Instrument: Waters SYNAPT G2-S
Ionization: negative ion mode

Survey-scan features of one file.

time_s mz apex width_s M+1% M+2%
366 329.122 4.1e2 6 - -
366 281.101 2.5e2 21 - -
367 176.960 4.2e2 23 - -
367 718.856 2.8e2 16 - -
367 796.835 2.8e2 27 - -
367 224.999 2.5e2 4 - -
368 209.095 4.9e2 4 - -
368 596.847 3.7e2 14 - -
368 308.917 3.7e2 79 - -
369 349.235 3.4e2 23 - -
369 217.108 3.4e2 13 - -
369 234.872 2.8e2 12 - -
369 324.862 2.8e2 15 - -
369 430.840 2.7e2 15 - -
369 213.963 2.6e2 8 - -
371 392.885 5.0e2 39 - -
371 235.064 4.0e2 14 - -
371 169.124 3.6e2 12 - -
372 160.041 8.2e2 10 - -
372 508.876 4.6e2 36 - -
372 326.903 3.8e2 19 - -
372 670.850 3.3e2 6 - -
372 285.095 2.8e2 22 - -
372 246.920 2.7e2 35 - -
372 170.945 2.7e2 16 - -
373 324.992 1.4e3 5 - -
373 392.979 1.2e3 5 - -
373 318.975 6.8e2 5 - -
373 528.953 6.7e2 5 - -
373 274.060 3.9e2 11 - -
373 602.862 3.7e2 17 - -
373 254.926 2.7e2 32 - -
374 359.124 7.1e2 5 - -
374 524.298 5.4e2 13 - -
374 502.895 3.0e2 11 - -
374 237.075 2.7e2 8 - -
375 213.113 7.3e2 11 - -
375 237.112 3.9e2 10 - -
375 151.113 3.4e2 10 - -
376 160.977 4.1e2 46 - -
